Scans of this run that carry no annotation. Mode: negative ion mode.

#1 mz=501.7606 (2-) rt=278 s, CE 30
296.5836	13
296.6163	905
297.1180	999
297.6164	434
298.1167	90
457.2945	160
458.2980	43
465.3213	13

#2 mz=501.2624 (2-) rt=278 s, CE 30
296.6162	999
297.1180	299
297.6165	126
457.2948	80

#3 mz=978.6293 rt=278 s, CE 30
570.3423	421
571.3459	73
572.3485	21
924.5010	23
941.5093	305
942.5114	999
943.5140	152

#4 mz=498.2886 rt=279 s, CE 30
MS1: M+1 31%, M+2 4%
498.0940	7
498.2870	999
498.4406	6
498.4789	7

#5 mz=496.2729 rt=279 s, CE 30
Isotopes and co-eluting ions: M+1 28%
89.0241	8
496.2719	999

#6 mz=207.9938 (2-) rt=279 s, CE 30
55.4462	11
59.0882	10
79.9572	999
80.9650	47
121.0294	105
127.8699	21
135.0442	13
145.9311	11
168.0154	897
168.5169	123
199.0074	44
200.9860	159
207.9938	506
215.0016	42
227.2994	15
256.0734	96
257.0766	20
330.8491	10
335.0215	41
336.0299	486
336.0822	15
337.0335	81

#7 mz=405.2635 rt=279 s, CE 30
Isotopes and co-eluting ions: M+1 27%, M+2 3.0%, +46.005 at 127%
361.2735	10
405.2619	999

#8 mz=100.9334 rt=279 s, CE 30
73.0293	7
100.9333	999

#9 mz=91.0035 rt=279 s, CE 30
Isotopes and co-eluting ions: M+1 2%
44.9981	999

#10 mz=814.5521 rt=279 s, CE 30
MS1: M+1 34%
405.2629	999
406.2658	571
407.2716	132
408.2758	35

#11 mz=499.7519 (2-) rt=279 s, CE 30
295.6086	69
296.1102	37
296.6161	999
297.1179	238
297.6159	26

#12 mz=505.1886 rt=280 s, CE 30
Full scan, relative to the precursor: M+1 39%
100.9334	78
116.9283	80
425.1793	9
443.1885	15
461.1994	5
469.1672	18
487.1783	395
488.1801	23
505.1886	999

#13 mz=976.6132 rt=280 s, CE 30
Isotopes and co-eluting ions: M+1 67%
180.0666	12
569.3374	10
570.3419	999
571.3461	63

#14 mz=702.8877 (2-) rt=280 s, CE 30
294.5993	23
295.1040	12
295.6086	204
296.1104	66
296.6161	999
297.1180	144
297.6165	17
492.2419	22

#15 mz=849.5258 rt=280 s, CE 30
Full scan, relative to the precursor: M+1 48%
112.9459	16
204.2586	13
263.9794	14
396.8503	14
405.2635	999
405.3328	29
405.3660	17
406.2668	78
407.2768	41
437.2632	16
441.2412	192
442.2390	27
443.2791	27

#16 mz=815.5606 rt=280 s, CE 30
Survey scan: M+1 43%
405.2635	452
406.2668	535
407.2764	999
408.2810	40

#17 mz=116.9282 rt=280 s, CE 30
73.0295	7
99.9257	15
116.9283	999

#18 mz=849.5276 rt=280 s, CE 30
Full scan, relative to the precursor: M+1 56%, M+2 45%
157.9147	13
405.2636	999
405.3329	36
406.2693	68
407.2762	31
408.2835	18
441.2406	236
849.5151	29

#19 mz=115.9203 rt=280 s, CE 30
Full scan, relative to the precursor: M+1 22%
99.9257	59
115.9205	999

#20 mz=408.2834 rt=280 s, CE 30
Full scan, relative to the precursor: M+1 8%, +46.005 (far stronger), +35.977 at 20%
407.2788	60
408.1403	6
408.1701	7
408.2810	999
408.4259	7

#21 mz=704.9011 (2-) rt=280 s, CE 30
295.6090	37
296.1098	21
296.6161	999
297.1179	318
297.6160	93
298.1166	13

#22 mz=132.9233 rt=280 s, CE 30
100.9334	217
115.0034	12
115.9205	999
116.9204	33
132.9232	410

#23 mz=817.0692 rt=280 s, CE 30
405.2636	39
406.2672	87
407.2780	999
408.2817	976
409.2850	107

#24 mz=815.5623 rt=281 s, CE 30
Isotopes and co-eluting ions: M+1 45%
405.2637	290
406.2670	331
407.2773	999
408.2822	43

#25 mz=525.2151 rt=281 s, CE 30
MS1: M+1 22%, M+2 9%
78.9589	75
96.9598	21
99.9260	19
116.9283	999
117.0190	14
117.9285	13
152.9956	545
153.9990	28
171.0055	21
437.2667	154
438.2701	103

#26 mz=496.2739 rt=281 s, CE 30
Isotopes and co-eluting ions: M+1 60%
87.0086	10
89.0244	15
496.2723	999

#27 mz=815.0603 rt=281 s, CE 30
405.2633	614
406.2666	665
407.2780	999
408.2814	45

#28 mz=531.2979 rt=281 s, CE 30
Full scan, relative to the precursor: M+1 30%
59.0343	43
531.2980	999

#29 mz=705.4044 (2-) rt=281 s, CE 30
295.6082	13
296.1104	13
296.6161	999
297.1179	361
297.6161	180
298.1173	24

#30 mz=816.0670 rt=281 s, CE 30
405.2638	58
406.2670	104
407.2779	999
408.2822	172

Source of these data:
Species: Mus musculus
Acquired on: Thermo Orbitrap Exploris 120
Preparation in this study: Ileal contents extracted with 80% methanol-water by vortex and ultrasonication at low temperature; ACQUITY UPLC HSS T3 column; Thermo Orbitrap Exploris 120, DDA, positive and negative HESI modes; QC injected periodically.
Material: ileal contents
Dose: 24 mg/kg
Strain: C57BL/6J
Treatment: sodium fluoride (gavage)
Time: 8 weeks
Extract: 80% methanol-water
Study: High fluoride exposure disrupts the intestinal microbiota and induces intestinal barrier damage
